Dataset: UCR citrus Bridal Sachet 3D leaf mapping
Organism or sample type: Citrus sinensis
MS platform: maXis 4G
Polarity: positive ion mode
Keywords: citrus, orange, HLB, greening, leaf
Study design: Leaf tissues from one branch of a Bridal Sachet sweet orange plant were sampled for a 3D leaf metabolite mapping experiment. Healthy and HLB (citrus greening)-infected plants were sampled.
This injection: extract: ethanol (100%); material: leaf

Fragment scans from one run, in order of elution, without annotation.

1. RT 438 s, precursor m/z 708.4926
strong (>30%): 277.216 691.471 708.501
medium (5-30%): 89.057 99.043 133.087 159.138 161.132 165.093 189.116 221.139 233.174 265.172 345.042 396.175 443.068 466.090 526.331 566.312 571.397 616.023 628.148 637.290 638.118 688.532 692.466 701.292 705.329

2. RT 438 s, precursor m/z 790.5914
strong (>30%): 117.089 773.582 790.600
medium (5-30%): 123.045 147.097 175.129 233.174 235.140 251.172 253.142 260.210 275.199 277.199 291.986 306.906 325.983 346.206 351.179 420.820 449.354 465.246 491.008 554.394 579.391 645.587 681.191 686.216 774.567

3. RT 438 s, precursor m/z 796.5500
strong (>30%): 796.541
medium (5-30%): 227.117 233.195 285.103 473.113 530.051 552.847 599.314 627.822 792.576 793.561 793.602 794.541
weak (<5%): 162.054 176.146 217.075 291.176 362.852 375.203 377.984 473.164 480.249 490.998 498.799 513.284 533.466 659.468 719.482

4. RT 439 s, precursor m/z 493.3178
strong (>30%): 493.318
medium (5-30%): 166.010 178.114 195.077 208.144 239.122 266.033 272.869 288.921 291.002 300.184 348.910 354.888 361.200 365.155 394.671 436.989 455.305 473.312 486.837 491.346
weak (<5%): 207.089 218.944 291.229 475.327

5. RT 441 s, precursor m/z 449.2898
strong (>30%): 449.293
medium (5-30%): 127.034 194.078 212.030 218.945 226.061 268.132 270.132 334.051 347.156 351.188 356.237 363.019 431.309 441.119 441.723 447.284
weak (<5%): 220.942 268.060 285.103 315.199 349.741 403.105 429.268 437.191 441.677

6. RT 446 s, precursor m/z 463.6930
strong (>30%): 130.049 463.695
medium (5-30%): 89.054 131.051 243.044 273.099 282.112 297.125 303.119 305.128 310.947 315.178 369.158 383.158 386.162 396.159 397.175 399.167 400.681 402.670 425.169 425.678 426.177 443.257 445.212 447.685 459.216 460.232

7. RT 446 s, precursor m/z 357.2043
strong (>30%): 357.204
medium (5-30%): 93.065 121.066 227.136 257.182 319.103
weak (<5%): 138.978 145.096 207.046 228.131 264.151 335.146 355.248

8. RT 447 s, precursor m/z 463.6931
strong (>30%): 130.047 463.695
medium (5-30%): 77.041 84.040 122.878 155.006 166.091 177.031 184.095 213.072 213.097 238.090 249.189 273.105 289.126 370.160 383.661 399.173 402.406 415.039 426.177 426.665 439.171 448.674 455.179 455.688 456.183 459.210

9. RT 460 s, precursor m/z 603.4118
strong (>30%): 121.062 133.083 233.190 277.220 603.415
medium (5-30%): 89.056 101.090 113.129 117.089 131.065 165.087 175.092 177.111 178.139 191.107 221.131 234.179 235.132 259.209 278.214 279.165 321.246 365.265 403.225 491.289 492.295 559.388 600.471

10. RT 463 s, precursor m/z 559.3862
strong (>30%): 89.056 133.082 177.109 559.390
medium (5-30%): 113.130 121.065 134.089 135.118 165.092 174.122 207.144 209.118 233.185 259.204 277.222 278.216 291.149 303.247 315.176 321.241 353.212 357.098 359.212 365.224 404.236 447.262 533.707 553.377

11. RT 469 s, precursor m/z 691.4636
strong (>30%): 89.056 133.082 221.138 277.217 691.468
medium (5-30%): 87.039 90.066 121.064 131.073 177.117 211.128 220.131 225.956 233.190 234.232 259.209 263.154 284.183 301.141 323.195 354.229 410.303 453.319 460.282 505.767 579.343 642.360 689.419

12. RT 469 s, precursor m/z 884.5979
strong (>30%): 884.596
medium (5-30%): 89.056 91.057 233.189 234.195 244.079 277.098 277.217 321.244 463.478 514.782 725.221 867.585
weak (<5%): 87.041 133.079 165.088 177.106 199.094 272.164 435.221 467.844 479.240 515.261 561.329 591.228 610.032 868.572 883.003

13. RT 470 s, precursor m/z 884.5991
strong (>30%): 884.603
medium (5-30%): 89.057 123.078 133.081 137.096 147.082 165.092 166.136 177.119 178.974 229.120 233.184 234.199 259.210 275.198 277.221 286.936 333.189 371.180 434.842 628.207 691.068 758.262 792.118 867.579 868.571 869.575 881.563

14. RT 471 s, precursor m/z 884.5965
strong (>30%): 884.595
medium (5-30%): 87.035 89.055 117.069 131.068 133.081 143.081 149.095 160.118 165.093 233.190 247.193 277.212 278.233 306.137 327.209 338.144 391.133 403.145 479.124 536.210 652.483 666.946 707.385 739.808 867.553 867.587 868.562

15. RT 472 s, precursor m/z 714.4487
strong (>30%): 714.449
medium (5-30%): 287.150 361.237
weak (<5%): 102.065 121.064 124.076 127.035 133.087 172.068 199.095 202.927 221.130 232.089 246.060 297.133 309.204 320.689 327.025 374.829 391.183 464.246 479.232 693.480 710.494 711.500 711.626 712.409 712.498

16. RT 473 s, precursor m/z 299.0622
strong (>30%): 299.061
medium (5-30%): 131.005 141.086 207.055 221.014 224.154 225.042 227.026 249.000 265.013 266.998 275.096 277.027 281.040 283.028 284.029 297.247
weak (<5%): 189.026 233.065 250.971 263.148 266.023 270.999 279.231 282.053 283.155 288.117 297.056

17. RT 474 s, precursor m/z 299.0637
strong (>30%): 299.062
medium (5-30%): 135.083 152.961 172.044 177.969 207.042 208.068 209.035 222.162 229.013 265.017 267.003 269.139 269.951 275.036 279.241 281.050 283.022 284.999
weak (<5%): 149.018 175.095 209.011 210.992 225.023 228.001 235.088 267.227 283.184

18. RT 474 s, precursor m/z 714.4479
strong (>30%): 714.451
medium (5-30%): 233.190 287.145
weak (<5%): 133.084 134.084 155.065 188.067 191.104 199.098 216.103 227.106 243.107 262.098 274.121 278.226 347.181 361.233 391.203 399.132 463.253 479.251 496.867 641.359 642.360 698.891 710.496 712.046 712.345

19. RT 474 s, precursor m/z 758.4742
strong (>30%): 758.477
medium (5-30%): 755.515
weak (<5%): 101.043 147.079 161.102 171.069 210.113 217.069 227.130 232.100 234.196 238.148 243.104 271.152 352.956 364.973 406.009 507.289 508.274 523.255 584.286 665.478 685.425 753.201 754.539 755.463 755.915 756.530

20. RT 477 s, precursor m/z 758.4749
strong (>30%): 758.472
medium (5-30%): 183.104 199.093 218.079 234.190 313.052 419.231 479.248 685.376 754.529 755.512
weak (<5%): 101.057 127.030 133.079 159.099 243.107 331.169 421.194 455.253 551.300 577.841 585.847 614.601 625.080 658.901 711.121 754.664 756.749

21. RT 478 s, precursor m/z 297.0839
strong (>30%): 266.998 283.031
medium (5-30%): 95.079 98.101 133.010 154.166 194.993 207.002 209.007 225.046 226.042 227.046 265.022 268.004 275.269 279.245 281.046 283.879 284.037 285.029 294.039 297.088

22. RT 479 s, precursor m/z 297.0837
strong (>30%): 225.044 267.000 281.049 283.032
medium (5-30%): 91.055 138.010 181.033 191.005 194.994 196.982 210.999 224.034 226.043 227.033 228.998 248.990 251.080 251.111 265.015 266.069 266.947 267.914 267.999 282.046 284.030 285.021 289.913 297.082

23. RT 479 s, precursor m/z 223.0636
strong (>30%): 209.016 223.065
medium (5-30%): 152.024 197.985 206.988 207.030 208.853
weak (<5%): 163.098 164.978 181.968 188.984 192.002 194.951 198.994 209.135 210.016 210.994 214.982 216.963

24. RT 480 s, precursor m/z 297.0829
strong (>30%): 225.043 266.999 283.032
medium (5-30%): 91.052 161.063 190.997 195.087 196.073 205.017 207.040 209.005 210.989 227.023 229.006 248.992 249.987 252.989 266.070 268.000 277.213 279.232 281.026 281.058 282.062 283.062 284.030 285.030 297.079

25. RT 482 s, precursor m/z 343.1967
strong (>30%): 343.198
medium (5-30%): 251.104 254.829 283.038 284.826 284.922 289.194 309.157 321.166 327.211

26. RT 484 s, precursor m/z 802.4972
strong (>30%): 802.505
medium (5-30%): 160.122 199.092 207.067 234.183 287.147 328.058 376.199 552.621 567.287 726.700 782.527 798.533 799.549 800.565
weak (<5%): 115.137 155.065 171.063 184.110 255.185 259.117 302.957 333.098 362.843 428.064 451.198 741.079 750.467

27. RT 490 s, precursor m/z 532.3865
strong (>30%): 515.358 532.389
medium (5-30%): 89.056 121.062 133.084 165.091 177.113 233.192 277.217 403.237 404.240 516.360
weak (<5%): 90.061 117.070 137.062 147.078 207.103 221.135 227.124 228.969 235.139 315.218 382.205 415.009 457.252 517.359 529.307 530.344

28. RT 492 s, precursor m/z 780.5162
strong (>30%): 780.510
medium (5-30%): 87.042 117.075 121.063 133.083 135.101 147.078 149.093 149.132 165.082 175.095 177.112 233.188 266.995 277.217 321.245 325.091 355.397 381.894 635.624 713.448 751.098 777.500 778.506
weak (<5%): 163.105 178.114 214.048 332.956

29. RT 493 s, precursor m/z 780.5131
strong (>30%): 277.219 780.516
medium (5-30%): 89.056 131.077 132.083 133.086 136.916 149.094 163.112 177.112 197.087 221.147 233.188 234.191 265.168 313.270 349.291 371.195 412.873 456.335 528.693 603.556 680.530 681.399 721.687 733.302 777.457 778.505

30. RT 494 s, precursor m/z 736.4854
strong (>30%): 736.484
medium (5-30%): 87.042 89.056 107.067 121.062 133.083 150.062 159.115 165.092 178.121 233.189 235.130 255.099 255.164 277.221 321.237 537.126 695.782
weak (<5%): 131.052 220.129 231.177 293.165 360.920 424.760 463.216 691.494 725.951 732.418

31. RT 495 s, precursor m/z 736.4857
strong (>30%): 233.191 736.485
medium (5-30%): 89.057 90.060 115.071 117.083 121.055 133.084 135.114 144.086 165.093 175.092 177.115 207.140 219.122 234.192 240.179 277.189 277.223 321.242 335.275 397.250 441.284 521.182 623.363 642.382 669.446 698.227

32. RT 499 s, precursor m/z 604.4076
strong (>30%): 604.407
medium (5-30%): 133.081 165.087 177.110 233.191 277.214 321.247 447.274 559.387
weak (<5%): 90.063 121.070 131.066 135.112 147.078 221.136 234.189 253.141 259.219 265.165 275.235 277.175 278.214 309.190 403.232 491.292 549.128 560.387 601.375

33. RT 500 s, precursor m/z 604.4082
strong (>30%): 604.410
medium (5-30%): 87.046 89.054 131.067 133.082 147.081 165.086 177.110 191.106 202.118 221.131 233.186 234.191 277.220 321.243 322.250 373.242 377.108 491.289 531.215 559.372
weak (<5%): 121.062 323.247 371.179 453.300 492.287 499.229 538.230

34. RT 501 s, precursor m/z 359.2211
strong (>30%): 359.222
medium (5-30%): 228.135
weak (<5%): 99.084 121.061 129.054 133.061 149.011 216.878 227.127 238.940 239.051 239.176 241.173 244.899 264.169 269.864 285.096 298.076 307.999 312.932 333.952 341.238 349.277 355.665 357.189 357.282

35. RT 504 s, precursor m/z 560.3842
strong (>30%): 233.189 277.219 560.391
medium (5-30%): 121.064 133.083 135.076 146.960 149.097 149.129 165.089 169.018 177.124 182.113 192.114 213.218 255.171 266.038 278.901 308.885 313.064 315.173 329.020 348.421 403.747 447.267 519.260 541.438 557.467

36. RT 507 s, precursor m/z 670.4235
strong (>30%): 670.423
medium (5-30%): 243.119
weak (<5%): 90.057 127.028 170.085 199.089 229.104 232.092 234.088 259.116 271.155 276.123 287.152 331.179 347.172 419.234 429.965 436.212 568.993 571.862 585.953 601.383 616.245 637.221 650.445 664.656 667.373 667.445

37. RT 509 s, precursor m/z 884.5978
strong (>30%): 233.187 884.591
medium (5-30%): 89.055 121.063 133.084 134.092 175.090 259.207 277.214 321.234 335.249 335.273 371.213 403.112 409.240 526.896 576.205 655.385 673.704 726.098 748.667 752.164 802.528 867.570 868.593 869.583 881.269 881.470

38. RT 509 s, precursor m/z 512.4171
strong (>30%): 89.056 133.083 495.397 496.395 512.421
medium (5-30%): 121.063 122.068 124.958 151.068 159.026 213.226 221.138 233.194 240.030 266.157 277.219 301.271 309.114 327.204 361.867 403.233 445.974 471.342 486.190 490.711 497.382 509.300 510.314

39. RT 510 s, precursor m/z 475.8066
strong (>30%): 473.347
medium (5-30%): 133.082 459.296
weak (<5%): 121.065 203.066 210.129 216.055 243.116 243.145 253.142 259.159 259.242 266.166 279.088 279.225 309.192 346.932 359.218 385.897 408.342 415.189 430.231 432.038 438.223 451.089 464.815 467.288 473.421

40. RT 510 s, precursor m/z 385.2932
strong (>30%): 385.295
medium (5-30%): 89.054 135.114 147.084 179.005 271.156 352.006
weak (<5%): 109.060 121.065 127.003 127.112 149.057 237.918 272.163 297.088 299.141 324.337 337.237 343.386 371.225

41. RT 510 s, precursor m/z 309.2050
strong (>30%): 309.205
medium (5-30%): 198.944 251.084
weak (<5%): 276.877

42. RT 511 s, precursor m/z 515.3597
strong (>30%): 89.056 133.083 277.213 495.386 515.364
medium (5-30%): 121.064 147.076 165.093 166.089 209.122 223.093 233.195 234.194 243.162 253.142 321.250 359.203 403.234 404.245 423.256 427.273 452.778 468.363 471.346 505.298 508.841 509.364 512.419

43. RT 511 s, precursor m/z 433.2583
strong (>30%): 433.260
medium (5-30%): 87.037 147.117 149.093 155.101 165.090 180.961 226.952 269.077 271.156 334.167 340.893 355.255 371.199 374.717 376.119 385.296 386.154 393.114 393.908 420.974 423.249 423.279 430.341 430.704 431.239 431.294 431.327

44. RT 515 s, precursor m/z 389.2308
strong (>30%): 387.224 389.229
medium (5-30%): 133.044 161.065 165.088 183.076 196.130 210.071 210.112 228.089 276.118 297.079 299.059 301.111 334.103 340.227 344.228 355.188 366.694 371.233 387.721

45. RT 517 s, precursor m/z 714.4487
strong (>30%): 714.449
medium (5-30%): 117.091 479.247 711.494
weak (<5%): 133.079 155.069 199.093 241.152 246.097 260.899 271.151 287.144 296.009 303.144 337.197 351.206 356.073 359.845 391.167 435.226 463.071 465.299 501.200 546.255 622.233 701.448 710.491 712.434

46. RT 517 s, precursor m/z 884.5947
strong (>30%): 884.592
medium (5-30%): 87.039 133.083 147.078 177.111 191.101 217.035 227.121 233.186 254.998 259.212 278.217 319.017 358.890 365.177 366.271 383.975 481.253 521.374 568.125 579.093 647.119 655.344 829.218 867.575 869.572 881.587 882.526

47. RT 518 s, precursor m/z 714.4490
strong (>30%): 714.449
medium (5-30%): 87.038 375.206
weak (<5%): 89.056 101.056 115.036 157.076 175.132 202.081 215.088 225.063 231.081 234.203 235.197 243.110 247.138 279.155 288.146 354.889 356.939 387.229 425.247 480.896 489.190 559.092 594.172 667.383 710.473

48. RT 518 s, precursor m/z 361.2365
strong (>30%): 361.240
medium (5-30%): 105.028 246.918 289.183 298.082 345.209 359.260

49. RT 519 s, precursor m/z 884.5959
strong (>30%): 884.596
medium (5-30%): 113.045 133.080 150.073 191.104 233.196 252.087 277.215 311.133 558.747 626.502 665.419 794.314 839.440 867.566 868.592 880.985
weak (<5%): 89.032 216.926 243.114 260.204 313.263 439.167 549.192 567.321 644.856 655.915 709.068

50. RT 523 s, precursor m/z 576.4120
strong (>30%): 559.384 576.415
medium (5-30%): 89.056 133.084 165.092 177.110 233.190 277.217 560.388
weak (<5%): 121.063 135.114 148.079 209.116 218.076 234.193 259.202 265.163 277.172 278.221 302.220 321.228 322.257 447.261 448.268 453.318 495.044 561.398 574.413

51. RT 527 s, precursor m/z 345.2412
strong (>30%): 345.240
medium (5-30%): 183.077 205.089 225.050 313.755 343.199 343.696
weak (<5%): 183.167 194.919 204.085 207.054 256.098 257.108 262.022 286.229 324.932 327.201 328.208 342.008
